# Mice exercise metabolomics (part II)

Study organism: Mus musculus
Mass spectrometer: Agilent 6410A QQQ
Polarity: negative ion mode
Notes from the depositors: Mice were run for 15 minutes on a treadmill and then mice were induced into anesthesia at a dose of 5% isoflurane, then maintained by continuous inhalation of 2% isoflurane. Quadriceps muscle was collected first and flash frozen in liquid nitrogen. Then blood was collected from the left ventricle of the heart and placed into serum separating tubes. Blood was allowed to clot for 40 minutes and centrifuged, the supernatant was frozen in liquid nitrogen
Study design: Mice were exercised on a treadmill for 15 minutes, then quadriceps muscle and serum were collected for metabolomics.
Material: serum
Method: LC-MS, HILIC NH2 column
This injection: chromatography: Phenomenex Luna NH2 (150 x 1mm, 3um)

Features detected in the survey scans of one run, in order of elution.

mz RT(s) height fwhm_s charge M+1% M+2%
422.772 646 8.4e2 20 - - -
208.073 647 1.4e3 28 - - -
125.043 647 1.2e3 7 - - -
156.958 647 1.0e3 12 - - -
181.006 648 2.0e3 24 - - -
230.988 648 1.1e3 35 - - -
61.990 648 1.0e3 35 - - -
339.035 648 9.8e2 6 - - -
204.973 648 9.6e2 18 - - -
136.935 648 8.9e2 18 - - -
284.269 648 8.1e2 38 - - -
200.891 649 2.1e3 64 - - -
233.001 649 1.4e3 62 - - -
233.041 649 8.5e2 8 - - -
94.926 650 2.8e3 104 - - -
188.940 650 2.4e3 69 - - -
305.024 650 8.1e2 20 - - -
256.853 651 3.0e3 64 - - -
246.982 651 1.6e3 44 - - -
271.085 651 9.9e2 39 - - -
352.860 651 8.1e2 33 - - -
257.047 652 9.5e2 36 - - -
152.885 653 2.4e3 106 - - -
180.928 654 1.9e3 63 - - -
270.799 654 1.2e3 64 - - -
170.835 654 8.1e2 18 - - -
134.973 655 9.5e2 68 - - -
246.899 656 2.0e3 49 - - -
176.047 656 1.9e3 112 - - -
238.887 656 1.8e3 39 - - -
171.140 656 1.7e3 22 - - -
314.812 656 1.0e3 57 - - -
420.775 656 8.3e2 50 - - -
150.888 657 2.5e3 101 - - -
240.883 657 1.5e3 62 - - -
316.808 658 1.3e3 26 - - -
204.972 658 1.0e3 14 - - -
198.969 659 1.3e3 15 - - -
306.853 659 1.2e3 43 - - -
164.978 659 9.4e2 32 - - -
352.861 659 8.9e2 34 - - -
304.858 660 1.3e3 48 - - -
280.983 660 1.0e3 24 - - -
422.774 660 8.9e2 36 - - -
118.972 661 1.2e3 33 - - -
306.859 661 8.6e2 8 - - -
330.977 661 8.1e2 30 - - -
266.805 662 1.3e3 75 - - -
256.239 662 1.2e3 9 - - -
296.845 662 9.7e2 36 - - -
208.075 663 1.3e3 10 - - -
182.925 663 1.0e3 24 - - -
258.849 664 2.6e3 70 - - -
181.008 664 2.3e3 33 - - -
235.185 664 8.0e2 14 - - -
156.959 665 1.1e3 22 - - -
257.049 665 1.1e3 36 - - -
345.092 665 8.0e2 13 - - -
134.897 666 3.0e3 11 - - -
208.072 666 1.2e3 53 - - -
164.981 666 9.3e2 8 - - -
142.021 667 2.0e3 70 - - -
268.802 667 1.9e3 77 - - -
145.015 667 1.1e3 9 - - -
194.907 667 1.0e3 12 - - -
230.986 667 9.4e2 28 - - -
194.938 667 9.0e2 47 - - -
267.005 667 8.8e2 17 - - -
344.981 667 8.2e2 12 - - -
101.026 668 2.1e3 17 - - -
118.970 668 1.2e3 41 - - -
222.935 669 1.3e3 39 - - -
127.003 669 1.3e3 76 - - -
260.846 669 9.7e2 45 - - -
274.052 669 9.1e2 10 - - -
141.124 671 8.4e2 22 - - -
152.940 672 2.8e3 103 - - -
248.839 672 1.2e3 71 - - -
134.973 672 9.2e2 44 - - -
250.836 673 1.7e3 67 - - -
210.934 673 1.5e3 20 - - -
193.054 676 2.3e3 71 - - -
230.917 676 8.3e2 14 - - -
164.979 677 9.6e2 37 - - -
99.008 677 8.1e2 49 - - -
194.906 680 1.4e3 15 - - -
154.882 680 9.2e2 86 - - -
134.900 683 3.0e3 41 - - -
171.139 684 1.7e3 87 - - -
280.985 684 8.6e2 7 - - -
223.043 686 2.4e3 35 - - -
136.894 686 1.3e3 138 - - -
181.006 687 1.7e3 10 - - -
246.898 687 1.2e3 23 - - -
199.171 687 1.1e3 106 - - -
156.961 688 9.6e2 12 - - -
132.921 689 1.5e3 85 - - -
232.999 690 1.3e3 45 - - -
130.994 690 9.8e2 24 - - -
261.056 691 1.6e3 10 - - -
234.925 691 1.1e3 25 - - -
115.078 694 1.7e3 88 - - -
284.270 694 9.3e2 26 - - -
233.045 695 8.8e2 30 - - -
256.852 696 1.5e3 22 - - -
174.952 696 8.9e2 14 - - -
248.042 698 1.5e3 13 - - -
165.041 700 2.3e3 10 - - -
227.203 700 1.1e3 61 - - -
194.935 702 8.6e2 9 - - -
209.068 703 1.0e3 26 - - -
130.993 705 9.4e2 9 - - -
134.864 707 1.1e3 9 - - -
235.183 710 8.5e2 63 - - -
136.937 712 1.2e3 28 - - -
327.020 712 1.1e3 5 - - -
248.046 714 1.5e3 49 - - -
297.082 714 1.2e3 20 - - -
364.884 715 1.0e3 7 - - -
180.931 715 8.6e2 20 - - -
233.040 716 8.4e2 9 - - -
227.200 716 8.3e2 11 - - -
487.289 717 1.2e3 31 - - -
232.998 718 1.1e3 12 - - -
195.041 718 1.0e3 12 - - -
256.849 718 9.8e2 5 - - -
174.831 719 8.4e2 32 - - -
122.969 720 1.2e3 19 - - -
263.055 722 1.1e3 49 - - -
292.894 722 1.0e3 15 - - -
345.089 723 1.5e3 45 - - -
339.035 723 1.4e3 54 - - -
248.049 723 1.2e3 6 - - -
256.851 723 8.9e2 16 - - -
371.118 723 8.4e2 12 - - -
170.834 724 1.6e3 59 - - -
371.123 724 8.9e2 11 - - -
172.833 725 1.5e3 34 - - -
234.924 726 1.7e3 25 - - -
329.092 726 8.4e2 68 - - -
331.102 727 9.0e2 12 - - -
330.082 728 9.7e2 57 - - -
288.070 728 8.1e2 23 - - -
470.255 729 9.4e2 39 - - -
136.891 732 1.5e3 10 - - -
258.920 733 1.1e3 33 - - -
193.053 735 1.6e3 28 - - -
250.981 735 1.2e3 26 - - -
223.047 736 2.0e3 15 - - -
364.889 736 1.1e3 21 - - -
968.007 736 8.7e2 91 - - -
122.967 737 8.0e2 4 - - -
982.019 738 2.9e3 337 - - -
116.969 738 1.7e3 17 - - -
880.023 738 9.7e2 103 - - -
198.896 738 8.1e2 7 - - -
274.054 739 2.3e3 73 - - -
257.820 739 1.1e3 53 - - -
134.865 739 9.7e2 7 - - -
347.092 739 8.7e2 20 - - -
121.030 740 1.1e3 86 - - -
127.026 740 9.0e2 11 - - -
310.902 740 8.4e2 22 - - -
134.973 740 8.2e2 12 - - -
194.908 741 1.6e3 57 - - -
427.131 741 1.2e3 5 - - -
152.941 741 1.2e3 13 - - -
276.052 742 1.0e3 44 - - -
134.976 742 9.2e2 6 - - -
209.067 742 8.9e2 42 - - -
248.045 743 1.8e3 26 - - -
345.091 743 1.6e3 29 - - -
174.831 743 9.4e2 7 - - -
230.990 743 8.1e2 24 - - -
176.047 744 1.5e3 9 - - -
487.286 744 1.2e3 26 - - -
341.030 744 9.9e2 13 - - -
212.929 744 9.9e2 15 - - -
173.958 745 1.0e3 33 - - -
312.908 745 9.8e2 26 - - -
268.901 745 8.1e2 34 - - -
326.028 746 1.1e3 32 - - -
705.993 746 9.2e2 134 - - -
233.925 747 2.1e3 37 - - -
132.869 747 1.1e3 53 - - -
161.843 747 8.9e2 12 - - -
255.823 748 1.4e3 25 - - -
174.955 748 9.9e2 28 - - -
214.915 748 9.4e2 39 - - -
325.019 749 3.1e3 37 - - -
417.073 749 1.1e3 42 - - -
316.065 749 1.1e3 49 - - -
199.806 750 3.1e3 66 - - -
209.935 750 1.5e3 46 - - -
263.055 750 9.5e2 23 - - -
122.969 750 8.0e2 12 - - -
162.840 751 3.1e3 71 - - -
250.982 751 1.5e3 10 - - -
327.020 751 1.4e3 37 - - -
136.935 751 1.4e3 27 - - -
388.130 751 8.4e2 23 - - -
132.876 754 1.3e3 4 - - -
209.943 754 1.2e3 4 - - -
171.145 754 1.2e3 6 - - -
94.932 754 1.2e3 4 - - -
257.827 754 1.1e3 5 - - -
489.284 754 9.9e2 35 - - -
173.966 754 8.3e2 5 - - -
176.991 755 1.7e3 6 - - -
170.841 755 1.6e3 5 - - -
193.059 755 1.5e3 9 - - -
92.935 755 1.4e3 4 - - -
116.973 755 1.4e3 4 - - -
152.946 755 1.0e3 4 - - -
150.894 755 1.0e3 4 - - -
122.975 755 9.7e2 5 - - -
157.131 756 2.6e3 5 - - -
285.109 756 1.7e3 5 - - -
234.931 756 1.7e3 5 - - -
233.931 756 1.5e3 4 - - -
326.032 756 1.1e3 6 - - -
172.840 757 1.5e3 5 - - -
263.062 757 1.3e3 5 - - -
136.943 757 1.2e3 5 - - -
174.839 757 8.9e2 4 - - -
417.079 759 1.1e3 7 - - -
310.907 759 9.9e2 16 - - -
271.093 759 9.1e2 7 - - -
982.997 760 2.4e3 297 - - -
1040.043 760 1.7e3 11 1 20 -
705.994 760 9.1e2 34 - - -
172.835 761 1.4e3 8 - - -
199.172 761 9.1e2 9 - - -
180.993 761 8.2e2 5 - - -
168.839 762 1.3e3 21 - - -
164.836 762 1.3e3 15 - - -
92.930 763 1.5e3 49 - - -
136.893 763 1.2e3 13 - - -
326.026 763 9.3e2 5 - - -
304.066 763 8.6e2 55 - - -
136.938 764 1.2e3 21 - - -
152.885 764 1.1e3 13 - - -
94.927 764 9.8e2 33 - - -
250.040 764 9.1e2 6 - - -
130.994 764 9.0e2 29 - - -
177.037 764 8.6e2 11 - - -
59.016 765 2.6e3 34 - - -
257.821 765 1.4e3 58 - - -
116.967 766 1.5e3 39 - - -
193.057 766 1.5e3 61 - - -
195.038 766 1.3e3 10 - - -
364.891 767 1.1e3 20 - - -
268.903 767 8.5e2 11 - - -
285.102 768 1.9e3 57 - - -
248.048 769 2.2e3 14 - - -
330.084 769 1.4e3 20 - - -
255.824 769 1.2e3 22 - - -
227.204 769 1.1e3 51 - - -
235.182 770 8.0e2 6 - - -
256.237 771 1.4e3 15 - - -
132.870 771 1.2e3 15 - - -
288.070 771 1.2e3 53 - - -
221.844 771 8.7e2 17 - - -
304.063 771 8.1e2 6 - - -
174.957 773 1.1e3 20 - - -
329.090 773 1.1e3 14 - - -
339.036 774 2.4e3 57 - - -
263.056 774 1.5e3 57 - - -
345.092 775 2.2e3 20 - - -
194.909 775 1.8e3 19 - - -
250.987 775 1.7e3 12 1 21 -
341.033 775 1.1e3 18 - - -
327.020 776 1.7e3 58 - - -
172.834 776 1.6e3 20 - - -
347.092 776 1.1e3 45 - - -
250.042 776 8.7e2 14 - - -
276.056 777 1.2e3 17 - - -
256.241 777 1.2e3 6 - - -
417.073 777 1.1e3 60 - - -
326.029 777 1.1e3 12 - - -
164.838 778 1.1e3 17 - - -
170.834 781 1.7e3 28 - - -
276.051 781 1.4e3 47 - - -
136.937 781 1.1e3 16 - - -
316.066 782 1.2e3 12 - - -
330.924 782 8.6e2 20 - - -
132.869 783 1.1e3 9 - - -
121.032 783 1.0e3 67 - - -
329.093 783 9.5e2 8 - - -
268.902 785 1.0e3 7 - - -
501.266 785 9.4e2 28 - - -
364.888 785 9.4e2 9 - - -
209.067 785 8.2e2 57 - - -
345.092 786 2.3e3 38 - - -
209.937 786 1.9e3 58 - - -
341.031 786 9.0e2 6 - - -
513.291 786 8.2e2 12 - - -
172.834 787 1.6e3 34 - - -
219.846 787 1.0e3 15 - - -
129.093 787 9.2e2 63 - - -
330.081 788 1.4e3 47 - - -
174.834 788 8.6e2 46 - - -
250.983 789 2.2e3 55 - - -
161.844 790 1.5e3 54 - - -
326.027 790 1.1e3 38 - - -
248.046 791 2.4e3 59 - - -
256.239 791 1.4e3 35 - - -
417.071 791 1.2e3 8 - - -
168.838 792 1.2e3 34 - - -
271.159 792 8.8e2 15 - - -
389.127 793 8.6e2 21 - - -
331.106 794 1.4e3 13 - - -
316.064 794 1.3e3 18 - - -
174.957 795 1.6e3 30 - - -
159.847 795 1.5e3 52 - - -
136.894 795 1.3e3 8 - - -
199.807 796 3.1e3 57 - - -
331.108 797 1.5e3 19 - - -
503.276 797 1.4e3 80 - - -
164.838 797 1.1e3 20 - - -
173.960 797 1.1e3 57 - - -
268.906 797 1.0e3 12 - - -
170.836 798 1.8e3 17 - - -
250.044 798 1.1e3 31 - - -
329.095 798 1.0e3 31 - - -
253.018 798 8.2e2 27 - - -
444.243 798 8.2e2 28 - - -
136.891 799 1.3e3 35 - - -
132.871 799 1.3e3 30 - - -
136.939 799 1.3e3 28 - - -
233.926 800 2.5e3 54 - - -
470.258 800 1.6e3 67 - - -
195.037 801 1.1e3 18 - - -
330.919 801 1.1e3 30 - - -
364.891 802 1.3e3 27 - - -
316.067 802 1.3e3 19 - - -
341.035 802 1.2e3 27 - - -
268.903 802 1.0e3 15 - - -
196.904 802 8.9e2 34 - - -
292.893 803 1.4e3 56 - - -
211.933 803 1.0e3 42 - - -
317.097 803 9.7e2 18 - - -
177.038 804 9.0e2 8 - - -
157.126 805 2.5e3 192 - - -
143.110 805 1.8e3 129 - - -
214.917 805 1.0e3 34 - - -
486.249 805 8.6e2 16 - - -
258.923 806 2.0e3 57 - - -
194.910 806 1.7e3 27 - - -
201.805 806 9.3e2 24 - - -
170.837 807 1.5e3 7 - - -
287.913 808 2.0e3 48 - - -
276.056 808 1.1e3 16 - - -
297.825 808 1.1e3 44 - - -
234.925 809 2.9e3 18 - - -
171.141 809 1.6e3 96 - - -
268.906 809 9.9e2 12 - - -
250.048 809 9.8e2 11 - - -
290.908 809 8.7e2 6 - - -
310.906 810 1.2e3 25 - - -
347.093 810 9.9e2 12 - - -
515.286 810 9.9e2 38 - - -
212.932 810 9.5e2 17 - - -
312.910 811 1.5e3 49 - - -
336.900 811 1.1e3 41 - - -
487.286 812 2.3e3 58 1 30 -
208.072 812 1.1e3 55 - - -
366.888 812 9.6e2 34 - - -
299.820 812 9.1e2 18 - - -
388.134 813 1.4e3 58 - - -
195.034 813 1.1e3 6 - - -
505.276 813 8.1e2 9 - - -
255.824 814 1.3e3 32 - - -
334.148 814 8.0e2 18 - - -
433.296 815 1.1e3 66 - - -
194.907 816 1.9e3 15 - - -
227.202 816 1.0e3 24 - - -
778.020 817 2.9e3 18 1 36 73
211.002 817 1.6e3 12 - - -
136.894 817 1.5e3 43 - - -
619.995 818 3.1e3 15 - - -
598.013 819 3.0e3 15 1 25 46
621.994 819 1.1e3 15 - - -
408.014 820 3.2e3 11 - - -
736.036 820 2.6e3 14 - - -
272.957 820 1.6e3 9 - - -
663.333 820 1.5e3 14 - - -
193.055 820 1.0e3 13 - - -
134.051 820 8.4e2 12 - - -
426.024 821 1.8e3 12 - - -
1004.647 821 1.6e3 8 2 108 -
738.033 821 1.2e3 14 - - -
704.087 821 9.2e2 12 - - -
601.076 822 1.1e3 8 2 62 -
174.959 829 1.9e3 6 - - -
115.079 830 1.8e3 168 - - -
235.183 830 8.4e2 60 - - -
174.957 831 1.7e3 26 - - -
388.135 832 1.4e3 28 - - -
331.106 832 1.3e3 26 - - -
